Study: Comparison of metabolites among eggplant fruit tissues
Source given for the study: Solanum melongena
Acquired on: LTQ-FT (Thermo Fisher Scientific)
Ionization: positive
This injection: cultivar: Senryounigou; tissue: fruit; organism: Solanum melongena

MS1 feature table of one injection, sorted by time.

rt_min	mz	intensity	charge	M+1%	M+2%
25.72	405.448	1.1e3	-	-	-
25.76	1119.695	2.8e3	-	-	-
25.76	609.268	1.8e3	-	-	-
25.76	573.353	1.6e3	-	-	-
25.76	379.045	8.0e2	-	-	-
25.76	811.351	7.1e2	-	-	-
25.82	1033.412	1.9e3	-	-	-
25.82	778.429	1.5e3	-	-	-
25.82	1015.313	8.2e2	-	-	-
25.82	1120.821	7.5e2	-	-	-
25.86	575.370	3.4e3	1	41	-
25.86	1119.554	1.0e3	-	-	-
25.86	1102.828	9.5e2	-	-	-
25.86	607.266	7.6e2	-	-	-
25.86	1103.660	6.1e2	-	-	-
25.91	810.873	2.5e3	-	-	-
25.91	810.943	2.4e3	-	-	-
25.91	610.246	8.3e2	-	-	-
25.95	224.186	9.0e2	-	-	-
25.95	1101.823	8.2e2	-	-	-
25.95	541.292	5.0e2	-	-	-
26.00	378.016	2.0e3	-	-	-
26.00	626.279	1.2e3	-	-	-
26.04	782.459	1.3e3	-	-	-
26.04	608.275	1.2e3	-	-	-
26.08	1123.704	2.4e3	-	-	-
26.08	497.343	1.7e3	-	-	-
26.08	236.180	8.5e2	-	-	-
26.08	1124.596	8.2e2	-	-	-
26.08	609.320	8.1e2	-	-	-
26.08	540.582	7.3e2	-	-	-
26.08	380.012	6.9e2	-	-	-
26.08	266.224	6.3e2	-	-	-
26.12	189.015	8.1e2	-	-	-
26.16	609.242	1.3e3	-	-	-
26.16	810.985	9.2e2	-	-	-
26.16	376.015	8.7e2	-	-	-
26.16	1123.510	6.7e2	-	-	-
26.20	376.019	2.2e3	-	-	-
26.20	1104.709	1.3e3	-	-	-
26.20	1147.761	1.3e3	-	-	-
26.20	249.206	1.1e3	-	-	-
26.20	1119.600	7.7e2	-	-	-
26.20	811.329	7.6e2	-	-	-
26.25	810.963	1.9e3	-	-	-
26.25	382.029	1.2e3	-	-	-
26.25	1120.696	1.1e3	-	-	-
26.25	188.017	1.0e3	-	-	-
26.25	1124.735	8.8e2	-	-	-
26.25	1120.782	7.5e2	-	-	-
26.29	379.029	7.7e2	-	-	-
26.29	376.010	6.5e2	-	-	-
26.38	559.338	2.6e3	-	-	-
26.38	811.352	6.7e2	-	-	-
26.43	379.039	3.2e3	-	-	-
26.43	541.281	1.8e3	-	-	-
26.43	577.385	1.6e3	-	-	-
26.43	198.185	1.0e3	-	-	-
26.47	1017.398	3.2e3	-	-	-
26.47	1034.425	2.4e3	-	-	-
26.47	380.038	1.7e3	-	-	-
26.47	1119.778	1.6e3	-	-	-
26.52	1118.636	2.4e3	-	-	-
26.52	810.895	2.0e3	2	50	-
26.52	625.250	1.2e3	-	-	-
26.52	376.056	5.1e2	-	-	-
26.56	266.232	1.5e3	-	-	-
26.56	1139.696	1.0e3	-	-	-
26.61	780.443	1.6e3	-	-	-
26.61	377.031	8.9e2	-	-	-
26.61	1120.642	7.9e2	-	-	-
26.61	1141.564	7.4e2	-	-	-
26.65	524.362	9.5e2	-	-	-
26.69	522.337	8.5e2	-	-	-
26.73	609.266	3.2e3	-	-	-
26.73	470.358	1.3e3	-	-	-
26.73	780.456	7.1e2	-	-	-
26.77	1123.704	2.6e3	-	-	-
26.77	645.295	1.2e3	-	-	-
26.77	810.896	1.2e3	-	-	-
26.77	236.186	8.0e2	-	-	-
26.77	540.593	6.6e2	-	-	-
26.77	1120.823	5.6e2	-	-	-
26.81	663.301	2.5e3	1	60	-
26.81	382.029	1.2e3	-	-	-
26.81	188.017	1.0e3	-	-	-
26.81	680.296	9.4e2	-	-	-
26.86	1140.744	1.0e3	-	-	-
26.86	224.186	8.4e2	-	-	-
26.86	117.589	6.7e2	-	-	-
26.86	378.009	6.4e2	-	-	-
26.90	559.338	2.4e3	-	-	-
26.90	376.019	2.0e3	-	-	-
26.90	782.459	1.9e3	1	44	-
26.94	1017.392	1.7e3	-	-	-
26.94	522.361	1.6e3	-	-	-
26.94	1121.730	1.5e3	-	-	-
26.98	794.460	3.0e3	1	73	-
26.98	1139.564	1.0e3	-	-	-
26.98	625.290	8.7e2	-	-	-
27.02	378.016	2.2e3	-	-	-
27.02	524.363	1.9e3	-	-	-
27.06	524.262	1.5e3	-	-	-
27.06	1101.822	1.2e3	-	-	-
27.06	540.927	5.7e2	-	-	-
27.10	1140.569	9.4e2	-	-	-
27.10	376.008	7.8e2	-	-	-
27.10	376.058	6.9e2	-	-	-
27.10	811.463	6.8e2	-	-	-
27.14	381.036	1.8e3	-	-	-
27.17	1119.779	1.6e3	-	-	-
27.17	1119.635	1.4e3	-	-	-
27.17	799.494	1.3e3	-	-	-
27.17	497.309	8.5e2	-	-	-
27.17	378.055	8.0e2	-	-	-
27.17	811.396	7.1e2	-	-	-
27.21	378.016	2.1e3	-	-	-
27.21	607.266	7.8e2	-	-	-
27.21	811.355	7.4e2	-	-	-
27.21	189.015	6.4e2	-	-	-
27.21	523.378	6.3e2	-	-	-
27.25	663.271	1.3e3	-	-	-
27.25	1139.742	1.1e3	-	-	-
27.25	1123.595	9.9e2	-	-	-
27.29	798.491	3.2e3	-	-	-
27.29	376.019	2.2e3	-	-	-
27.29	266.233	1.5e3	-	-	-
27.29	470.358	1.2e3	-	-	-
27.29	1147.760	1.2e3	-	-	-
27.29	610.300	1.0e3	-	-	-
27.29	609.320	9.5e2	-	-	-
27.29	680.293	9.4e2	-	-	-
27.29	714.566	6.6e2	-	-	-
27.33	561.354	1.9e3	-	-	-
27.33	496.291	8.1e2	-	-	-
27.37	810.395	1.8e3	-	-	-
27.37	812.422	1.1e3	-	-	-
27.37	380.027	1.0e3	-	-	-
27.37	1101.508	7.5e2	-	-	-
27.37	248.672	7.1e2	-	-	-
27.41	496.329	2.2e3	-	-	-
27.41	522.361	2.0e3	-	-	-
27.41	523.359	1.4e3	-	-	-
27.41	496.374	6.8e2	-	-	-
27.41	482.342	6.8e2	-	-	-
27.45	524.363	2.0e3	-	-	-
27.45	376.019	1.9e3	-	-	-
27.45	1146.756	1.9e3	-	-	-
27.49	497.353	2.3e3	-	-	-
27.49	552.330	2.2e3	-	-	-
27.49	496.365	1.5e3	-	-	-
27.49	1124.509	6.0e2	-	-	-
27.53	497.326	2.1e3	-	-	-
27.53	1140.703	1.4e3	-	-	-
27.53	1118.598	9.9e2	-	-	-
27.53	262.183	9.3e2	-	-	-
27.53	469.340	8.2e2	-	-	-
27.57	248.167	9.0e2	-	-	-
27.60	524.362	2.3e3	-	-	-
27.60	1119.780	1.8e3	-	-	-
27.60	1121.732	1.3e3	-	-	-
27.60	522.367	7.5e2	-	-	-
27.60	796.430	7.2e2	-	-	-
27.64	235.175	2.4e3	-	-	-
27.64	378.016	2.2e3	-	-	-
27.64	266.232	1.9e3	-	-	-
27.64	566.309	1.8e3	-	-	-
27.64	565.228	1.2e3	-	-	-
27.64	796.499	9.4e2	-	-	-
27.64	379.031	8.8e2	-	-	-
27.64	1140.743	8.7e2	-	-	-
27.64	811.464	7.9e2	-	-	-
27.64	378.006	7.0e2	-	-	-
27.68	249.206	1.7e3	-	-	-
27.68	602.327	1.6e3	-	-	-
27.68	483.328	1.5e3	-	-	-
27.68	1123.733	1.3e3	-	-	-
27.68	248.168	9.4e2	-	-	-
27.72	602.286	3.0e3	-	-	-
27.72	248.166	1.5e3	-	-	-
27.72	497.333	1.4e3	-	-	-
27.72	1140.574	7.3e2	-	-	-
27.72	378.054	6.8e2	-	-	-
27.76	482.345	6.4e2	-	-	-
27.80	496.358	2.2e3	-	-	-
27.80	497.360	1.6e3	-	-	-
27.80	665.335	1.5e3	-	-	-
27.80	1494.912	1.4e3	-	-	-
27.80	610.234	1.2e3	-	-	-
27.80	1103.753	1.0e3	-	-	-
27.80	376.053	1.0e3	-	-	-
27.80	1119.602	1.0e3	-	-	-
27.80	248.159	8.1e2	-	-	-
27.80	682.310	7.9e2	-	-	-
27.80	665.348	5.9e2	-	-	-
27.84	376.019	2.2e3	-	-	-
27.84	1118.851	1.3e3	-	-	-
27.84	188.016	8.7e2	-	-	-
27.88	498.347	1.3e3	-	-	-
27.88	248.671	1.0e3	-	-	-
27.91	552.330	2.4e3	-	-	-
27.91	810.897	1.5e3	-	-	-
27.91	1120.698	1.3e3	-	-	-
27.91	1102.827	7.3e2	-	-	-
27.95	304.641	1.5e3	-	-	-
27.95	188.017	1.3e3	-	-	-
27.95	524.343	9.3e2	-	-	-
27.95	1102.645	9.1e2	-	-	-
27.95	810.505	5.3e2	-	-	-
27.99	378.016	2.2e3	-	-	-
27.99	551.854	2.1e3	-	-	-
27.99	304.634	1.7e3	-	-	-
27.99	469.365	5.5e2	-	-	-
28.03	376.019	2.3e3	-	-	-
28.03	561.353	2.0e3	-	-	-
28.03	236.185	1.5e3	-	-	-
28.03	262.183	1.1e3	-	-	-
28.03	1103.668	1.0e3	-	-	-
28.03	610.267	7.5e2	-	-	-
28.06	235.175	2.1e3	-	-	-
28.06	610.247	1.1e3	-	-	-
28.06	497.317	1.0e3	-	-	-
28.06	248.668	9.7e2	-	-	-
28.10	524.363	2.9e3	-	-	-
28.10	1102.749	1.8e3	-	-	-
28.10	378.046	1.7e3	-	-	-
28.10	1102.617	1.4e3	-	-	-
28.10	378.050	1.4e3	-	-	-
28.10	1123.594	1.2e3	1	74	-
28.10	559.353	1.1e3	-	-	-
28.10	248.160	9.3e2	-	-	-
28.10	714.585	9.0e2	-	-	-
28.10	811.353	8.5e2	-	-	-
28.10	609.321	8.3e2	-	-	-
28.10	525.396	7.0e2	-	-	-
28.10	235.166	5.2e2	-	-	-
28.14	810.371	3.2e3	1	43	-
28.14	525.380	1.9e3	-	-	-
28.14	1121.736	1.4e3	-	-	-
28.14	1104.616	1.1e3	-	-	-
28.14	497.309	9.2e2	-	-	-
28.14	1123.553	8.9e2	-	-	-
28.14	811.464	6.3e2	-	-	-
28.18	378.016	2.1e3	-	-	-
28.18	665.287	2.1e3	1	47	-
28.18	1119.556	8.5e2	-	-	-
28.22	1124.737	1.2e3	-	-	-
28.22	1147.760	1.2e3	-	-	-
28.22	810.392	1.1e3	-	-	-
28.22	378.007	7.8e2	-	-	-
28.22	376.060	6.3e2	-	-	-
28.26	377.041	1.7e3	-	-	-
28.30	524.363	2.7e3	-	-	-
28.30	665.257	1.2e3	-	-	-
28.30	665.348	1.2e3	-	-	-
28.30	482.314	9.2e2	-	-	-
28.30	377.032	8.9e2	-	-	-
28.38	637.323	1.7e3	-	-	-
28.38	1132.650	9.3e2	-	-	-
28.38	810.278	5.7e2	-	-	-
28.42	784.475	2.7e3	1	51	-
28.42	482.332	1.6e3	-	-	-
28.42	810.393	1.3e3	-	-	-
28.42	1124.639	1.0e3	-	-	-
28.42	482.308	9.0e2	-	-	-
28.42	236.187	8.7e2	-	-	-
28.42	189.015	8.0e2	-	-	-
28.42	482.294	7.5e2	-	-	-
28.46	236.184	2.6e3	-	-	-
28.46	1140.746	1.2e3	-	-	-
28.46	469.360	1.1e3	-	-	-
28.46	610.309	8.6e2	-	-	-
28.46	236.180	6.4e2	-	-	-
28.50	524.391	3.3e3	-	-	-
28.50	548.298	2.4e3	-	-	-
28.50	524.332	1.3e3	-	-	-
28.50	405.197	1.2e3	-	-	-
28.50	405.448	1.1e3	-	-	-
28.50	1120.637	9.9e2	-	-	-
28.50	379.044	7.7e2	-	-	-
28.54	524.363	3.0e3	-	-	-
28.54	378.016	2.4e3	-	-	-
28.54	376.019	2.2e3	-	-	-
28.54	565.229	1.9e3	-	-	-
28.54	1102.580	1.3e3	-	-	-
28.54	1134.748	9.5e2	-	-	-
28.54	262.186	8.4e2	-	-	-
28.54	117.589	7.3e2	-	-	-
28.54	1123.621	6.3e2	-	-	-
28.58	609.307	2.9e3	-	-	-
28.58	1119.778	2.1e3	1	53	-
28.58	611.287	1.1e3	-	-	-
28.58	1101.824	8.9e2	-	-	-
28.62	1123.731	2.0e3	-	-	-
28.62	1104.709	1.4e3	-	-	-
28.62	1123.772	1.4e3	-	-	-
28.62	262.183	1.1e3	-	-	-
28.62	1119.649	1.0e3	-	-	-
28.62	810.483	7.6e2	-	-	-
28.62	376.059	6.1e2	-	-	-
28.67	1101.746	2.7e3	-	-	-
28.67	524.352	2.7e3	-	-	-
28.67	376.018	2.5e3	-	-	-
28.67	1101.784	2.5e3	-	-	-
28.67	541.281	2.2e3	-	-	-
28.67	1119.818	1.8e3	-	-	-
28.67	797.479	1.6e3	-	-	-
28.67	524.333	9.1e2	-	-	-
28.67	1118.865	8.8e2	-	-	-
28.67	811.397	7.8e2	-	-	-
28.67	235.169	5.6e2	-	-	-
28.71	377.041	1.8e3	-	-	-
28.71	609.242	1.5e3	-	-	-
28.71	382.030	1.1e3	-	-	-
28.71	1119.555	1.0e3	-	-	-
28.71	540.593	7.5e2	-	-	-
28.75	810.895	1.6e3	-	-	-
28.75	1494.913	1.3e3	-	-	-
28.79	266.234	6.4e2	-	-	-
28.79	375.980	5.3e2	-	-	-
28.84	1119.695	3.2e3	-	-	-
28.84	811.922	2.9e3	-	-	-
28.84	580.334	2.2e3	-	-	-
28.84	680.328	2.2e3	-	-	-
28.84	376.048	1.7e3	-	-	-
28.84	1140.571	9.0e2	-	-	-
28.84	380.012	5.9e2	-	-	-
28.88	524.364	2.7e3	-	-	-
28.88	609.267	2.2e3	-	-	-
28.92	378.016	2.0e3	-	-	-
28.92	1118.850	1.2e3	-	-	-
28.92	405.203	8.4e2	-	-	-
28.97	1102.537	1.1e3	-	-	-
28.97	1103.753	1.0e3	-	-	-
28.97	524.401	9.0e2	-	-	-
28.97	1124.598	7.4e2	-	-	-
29.01	1119.641	1.8e3	1	40	-
29.01	1120.755	1.6e3	-	-	-
29.01	526.378	1.0e3	-	-	-
29.01	559.845	7.8e2	-	-	-
29.05	376.019	2.0e3	-	-	-
29.05	1139.700	1.6e3	-	-	-
29.05	235.169	6.9e2	-	-	-
29.09	380.022	1.5e3	-	-	-
29.09	1140.616	1.2e3	-	-	-
29.09	811.384	8.3e2	-	-	-
29.14	677.317	3.3e3	1	53	-
29.14	796.475	2.9e3	-	-	-
29.14	534.319	1.7e3	-	-	-
29.14	663.301	1.6e3	-	-	-
29.14	380.042	1.2e3	-	-	-
29.14	573.354	9.8e2	-	-	-
29.14	625.258	7.3e2	-	-	-
29.14	376.009	5.0e2	-	-	-
29.18	1124.509	8.0e2	-	-	-
29.23	1124.708	1.9e3	-	-	-
29.23	391.285	1.4e3	-	-	-
29.23	482.333	8.5e2	-	-	-
29.23	677.286	6.9e2	-	-	-
29.27	524.363	2.6e3	-	-	-
29.27	470.358	1.4e3	-	-	-
29.31	378.016	2.5e3	-	-	-
29.31	611.287	1.3e3	-	-	-
29.31	188.017	9.4e2	-	-	-
29.36	376.019	2.0e3	-	-	-
29.36	810.395	1.9e3	2	64	-
29.36	377.041	1.7e3	-	-	-
29.36	380.012	6.3e2	-	-	-
29.36	379.033	5.5e2	-	-	-
29.40	540.612	3.5e3	3	93	-
29.40	1123.705	2.8e3	-	-	-
29.40	1119.781	1.6e3	-	-	-
29.40	1101.534	1.4e3	-	-	-
29.40	1120.694	1.0e3	-	-	-
29.40	810.482	8.2e2	-	-	-
29.40	1119.599	8.0e2	-	-	-
29.40	1132.650	7.7e2	-	-	-
29.40	266.227	5.1e2	-	-	-
29.40	524.315	4.2e2	-	-	-
29.45	376.058	5.7e2	-	-	-
29.45	117.589	5.4e2	-	-	-
29.49	377.032	6.6e2	-	-	-
29.49	540.927	4.5e2	-	-	-
29.58	577.374	2.8e3	-	-	-
29.58	608.273	1.2e3	-	-	-
29.63	1124.781	9.0e2	-	-	-
29.67	1118.776	3.0e3	-	-	-
29.67	625.254	2.7e3	-	-	-
29.67	694.344	2.6e3	1	46	-
29.67	188.018	6.4e2	-	-	-
29.67	376.009	5.6e2	-	-	-
29.67	811.487	5.6e2	-	-	-
29.72	1102.830	9.4e2	-	-	-
29.72	308.001	8.6e2	-	-	-
29.76	266.232	1.8e3	-	-	-
29.76	198.185	1.2e3	-	-	-
29.76	575.370	1.2e3	-	-	-
29.76	611.287	1.1e3	-	-	-
29.76	607.265	1.1e3	-	-	-
29.76	647.307	1.1e3	-	-	-
